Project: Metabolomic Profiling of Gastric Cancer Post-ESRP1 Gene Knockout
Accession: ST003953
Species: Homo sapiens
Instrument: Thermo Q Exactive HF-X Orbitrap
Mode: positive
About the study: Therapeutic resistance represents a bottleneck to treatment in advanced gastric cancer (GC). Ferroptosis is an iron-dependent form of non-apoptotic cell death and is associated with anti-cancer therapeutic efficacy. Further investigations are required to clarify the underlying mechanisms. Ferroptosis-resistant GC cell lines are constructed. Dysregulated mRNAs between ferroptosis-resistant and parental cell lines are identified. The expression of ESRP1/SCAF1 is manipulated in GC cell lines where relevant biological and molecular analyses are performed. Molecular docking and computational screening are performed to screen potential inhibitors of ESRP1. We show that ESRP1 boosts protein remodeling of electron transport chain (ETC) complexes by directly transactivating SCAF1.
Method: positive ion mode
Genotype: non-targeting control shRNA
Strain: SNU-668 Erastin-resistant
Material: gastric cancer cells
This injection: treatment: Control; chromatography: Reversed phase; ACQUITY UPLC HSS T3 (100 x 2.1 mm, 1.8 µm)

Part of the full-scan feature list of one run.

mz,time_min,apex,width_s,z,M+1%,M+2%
415.9225,7.62,9.2e6,4,1,35,33
288.0406,7.62,8.6e6,4,-,-,-
221.1593,7.62,7.7e6,6,-,-,-
187.0813,7.62,7.5e6,9,-,-,-
413.9249,7.62,7.4e6,5,-,-,-
217.1155,7.62,6.8e6,6,-,-,-
237.0203,7.62,6.4e6,6,-,-,-
131.0373,7.62,6.3e6,6,-,-,-
300.9459,7.62,6.3e6,5,-,-,-
225.1444,7.62,6.3e6,10,-,-,-
140.5259,7.62,6.2e6,5,-,-,-
219.1438,7.62,5.4e6,6,-,-,-
130.0405,7.62,5.4e6,6,-,-,-
318.9759,7.62,5.2e6,5,-,-,-
320.9732,7.62,4.4e6,5,-,-,-
200.0616,7.62,4.1e6,5,-,-,-
161.0514,7.62,4.1e6,4,-,-,-
244.1753,7.62,3.6e6,8,-,-,-
165.0507,7.62,3.5e6,8,-,-,-
184.9603,7.62,3.5e6,6,-,-,-
158.0589,7.62,3.5e6,11,-,-,-
377.1929,7.62,3.1e6,6,-,-,-
275.0819,7.62,3.0e6,6,-,-,-
435.2345,7.62,2.9e6,6,-,-,-
139.0308,7.62,2.9e6,12,-,-,-
92.0529,7.63,1.2e7,6,-,-,-
329.0047,7.63,8.3e6,4,-,-,-
190.0740,7.63,7.2e6,7,-,-,-
130.5220,7.63,7.0e6,5,-,-,-
200.9728,7.63,6.9e6,4,-,-,-
157.0708,7.63,5.9e6,6,-,-,-
311.9711,7.63,5.7e6,3,-,-,-
414.9262,7.63,4.5e6,5,-,-,-
268.9475,7.63,4.4e6,5,-,-,-
89.5453,7.63,4.4e6,5,-,-,-
443.9857,7.63,4.4e6,3,-,-,-
95.5427,7.63,4.2e6,9,-,-,-
432.9560,7.63,4.0e6,5,-,-,-
398.0261,7.63,4.0e6,3,-,-,-
177.0969,7.63,3.7e6,5,-,-,-
505.2599,7.63,3.5e6,5,-,-,-
307.0715,7.63,3.3e6,3,-,-,-
92.0445,7.63,3.3e6,4,-,-,-
156.0378,7.63,2.4e6,8,-,-,-
488.8769,7.63,2.4e6,3,-,-,-
201.1333,7.63,1.8e6,2,-,-,-
423.9538,7.63,1.2e7,3,-,-,-
91.0451,7.63,1.1e7,7,-,-,-
299.9450,7.63,1.1e7,5,-,-,-
101.0451,7.63,8.3e6,7,-,-,-
97.0012,7.63,8.2e6,8,-,-,-
232.1209,7.63,8.1e6,6,-,-,-
424.9547,7.63,7.5e6,3,-,-,-
117.0398,7.63,7.0e6,9,-,-,-
269.0101,7.63,6.8e6,3,-,-,-
119.0554,7.63,6.6e6,12,-,-,-
442.9847,7.63,5.9e6,3,-,-,-
310.9749,7.63,5.3e6,3,-,-,-
331.0022,7.63,5.0e6,3,-,-,-
125.5298,7.63,4.9e6,4,-,-,-
100.0503,7.63,4.9e6,6,-,-,-
337.9687,7.63,4.8e6,4,-,-,-
434.9537,7.63,4.8e6,4,-,-,-
75.0328,7.63,4.7e6,4,-,-,-
414.3055,7.63,4.7e6,3,-,-,-
184.0817,7.63,4.4e6,5,-,-,-
181.0305,7.63,4.2e6,5,-,-,-
149.0426,7.63,3.9e6,6,-,-,-
186.0609,7.63,3.9e6,10,-,-,-
444.9832,7.63,3.6e6,3,-,-,-
73.5207,7.63,3.1e6,8,-,-,-
105.0612,7.63,2.8e6,8,-,-,-
91.0145,7.63,2.7e6,2,-,-,-
387.9970,7.63,2.3e6,4,-,-,-
184.0982,7.64,1.2e7,8,-,-,-
99.0294,7.64,1.1e7,6,-,-,-
256.0511,7.64,1.1e7,6,-,-,-
425.9516,7.64,9.8e6,3,-,-,-
71.0296,7.64,9.0e6,5,-,-,-
301.9421,7.64,8.0e6,6,-,-,-
391.2797,7.64,6.2e6,13,-,-,-
158.0660,7.64,6.0e6,7,-,-,-
228.0563,7.64,5.7e6,4,-,-,-
330.0059,7.64,5.0e6,3,-,-,-
104.0493,7.64,4.7e6,9,-,-,-
151.5356,7.64,4.2e6,5,-,-,-
104.5628,7.64,3.8e6,6,-,-,-
303.9395,7.64,3.4e6,4,-,-,-
361.9994,7.64,3.3e6,3,-,-,-
395.9589,7.64,3.2e6,3,-,-,-
148.0507,7.64,3.1e6,8,-,-,-
258.0483,7.64,2.7e6,6,-,-,-
93.0516,7.64,2.6e6,3,-,-,-
411.3130,7.64,2.3e6,7,-,-,-
220.9808,7.64,2.1e6,2,-,-,-
160.5506,7.65,9.6e6,5,-,-,-
84.0380,7.65,9.1e6,6,-,-,-
207.1074,7.65,7.1e6,7,-,-,-
174.9566,7.65,5.9e6,4,-,-,-
231.1246,7.65,5.8e6,8,-,-,-
175.0686,7.65,4.6e6,8,-,-,-
112.5660,7.65,4.5e6,8,-,-,-
360.0024,7.65,4.1e6,5,-,-,-
92.5534,7.65,2.8e6,5,-,-,-
524.2905,7.65,2.7e6,6,-,-,-
288.0486,7.65,2.6e6,4,-,-,-
239.0174,7.65,2.5e6,7,-,-,-
218.9833,7.66,7.3e6,9,-,-,-
115.0115,7.66,4.9e6,10,-,-,-
179.1126,7.66,4.9e6,7,-,-,-
99.5125,7.66,4.5e6,5,-,-,-
320.0667,7.66,2.1e6,6,-,-,-
131.5206,7.66,2.0e6,4,-,-,-
415.2103,7.66,1.7e6,8,-,-,-
427.3769,7.66,1.4e6,9,-,-,-
139.9877,7.66,8.9e6,5,-,-,-
186.9807,7.66,4.4e6,6,-,-,-
140.9955,7.66,3.9e6,5,-,-,-
258.9187,7.66,3.8e6,6,-,-,-
381.2507,7.66,3.2e6,6,-,-,-
134.0423,7.66,2.4e6,5,-,-,-
383.2478,7.66,2.3e6,4,-,-,-
215.9830,7.66,2.1e6,5,-,-,-
186.0274,7.66,1.8e6,3,-,-,-
184.9853,7.67,9.7e6,5,-,-,-
112.0181,7.67,8.8e6,5,-,-,-
90.5073,7.67,3.3e6,5,-,-,-
239.9660,7.67,3.0e6,6,-,-,-
164.0317,7.67,2.3e6,6,-,-,-
377.9684,7.67,2.3e6,2,-,-,-
339.2373,7.67,1.8e6,7,-,-,-
141.0095,7.67,1.8e6,3,-,-,-
256.2629,7.68,6.2e6,12,-,-,-
182.1463,7.68,3.3e6,5,-,-,-
181.0649,7.68,2.7e6,6,-,-,-
176.9526,7.68,2.6e6,4,-,-,-
310.3097,7.68,2.2e6,9,-,-,-
102.5358,7.68,1.7e6,7,-,-,-
400.2817,7.68,1.7e6,6,-,-,-
186.0435,7.69,1.0e7,8,-,-,-
141.9832,7.69,4.6e6,5,-,-,-
97.9916,7.69,4.2e6,8,-,-,-
158.0486,7.69,2.7e6,5,-,-,-
300.0234,7.69,2.3e6,6,-,-,-
245.9584,7.70,3.0e6,9,-,-,-
247.9556,7.70,2.5e6,7,-,-,-
70.0131,7.70,2.3e6,7,-,-,-
214.6687,7.70,2.2e6,5,-,-,-
140.0379,7.70,2.1e6,4,-,-,-
280.9924,7.70,1.9e6,6,-,-,-
293.0044,7.70,1.7e6,8,-,-,-
252.0024,7.70,1.4e6,4,-,-,-
154.0047,7.70,1.4e6,6,-,-,-
111.5495,7.70,3.6e6,4,-,-,-
170.0229,7.70,3.3e6,5,-,-,-
289.9946,7.70,2.0e6,5,-,-,-
270.9636,7.70,1.5e6,9,-,-,-
112.9785,7.70,1.4e6,4,-,-,-
176.0320,7.70,1.3e6,10,-,-,-
117.9905,7.71,8.7e6,10,-,-,-
283.2818,7.71,8.5e6,13,-,-,-
99.5314,7.71,3.2e6,8,-,-,-
139.0177,7.71,3.1e6,8,-,-,-
145.0170,7.71,2.8e6,10,-,-,-
291.0072,7.71,2.6e6,5,-,-,-
271.9764,7.71,2.2e6,8,-,-,-
356.2632,7.71,1.9e6,6,-,-,-
150.1123,7.71,1.8e6,6,-,-,-
117.0224,7.71,1.8e6,8,-,-,-
245.1353,7.71,1.6e6,7,-,-,-
145.0092,7.71,1.3e6,11,-,-,-
111.0393,7.72,5.2e6,4,-,-,-
197.0786,7.72,2.1e6,3,-,-,-
74.0969,7.72,1.6e6,8,-,-,-
81.5210,7.73,7.9e6,9,-,-,-
84.0953,7.73,2.5e6,16,-,-,-
84.0664,7.73,1.7e6,5,-,-,-
123.0426,7.74,1.4e6,11,-,-,-
74.5330,7.75,1.4e6,4,-,-,-
147.5158,7.75,1.4e6,5,-,-,-
120.5546,7.75,1.0e6,6,-,-,-
263.2363,7.76,1.5e6,9,-,-,-
207.6696,7.76,9.9e5,3,-,-,-
95.0474,7.76,4.9e6,8,-,-,-
151.0422,7.76,2.7e6,7,-,-,-
151.0709,7.77,1.9e6,2,-,-,-
82.5520,7.77,1.9e6,2,-,-,-
141.0095,7.77,1.0e6,7,-,-,-
223.9387,7.77,1.0e6,4,-,-,-
151.0020,7.78,2.4e6,9,-,-,-
82.5241,7.78,2.0e6,6,-,-,-
92.0432,7.78,1.2e6,7,-,-,-
221.9415,7.79,1.1e6,9,-,-,-
137.9981,7.80,7.8e5,7,-,-,-
83.5394,7.80,2.7e6,5,-,-,-
151.0277,7.81,2.0e6,4,-,-,-
311.9709,7.81,8.9e5,6,-,-,-
102.1299,7.81,7.6e5,4,-,-,-
170.0752,7.82,1.6e6,7,-,-,-
73.0284,7.82,1.3e6,3,-,-,-
104.5627,7.82,9.0e5,6,-,-,-
413.9248,7.83,1.0e6,4,-,-,-
240.9525,7.83,9.5e5,5,-,-,-
106.0864,7.83,7.6e5,7,-,-,-
170.0593,7.83,1.1e6,4,-,-,-
74.0340,7.85,4.1e6,8,-,-,-
114.0734,7.86,6.8e6,11,-,-,-
151.0444,7.86,1.4e6,10,-,-,-
103.5520,7.86,7.6e5,5,-,-,-
223.9387,7.88,8.6e5,4,-,-,-
151.0281,7.89,9.7e5,4,-,-,-
94.0649,7.90,1.1e6,6,-,-,-
118.9913,7.90,7.2e5,7,-,-,-
151.0423,7.90,1.2e6,2,-,-,-
114.0735,7.95,7.9e6,4,-,-,-
103.1120,7.96,7.6e6,20,-,-,-
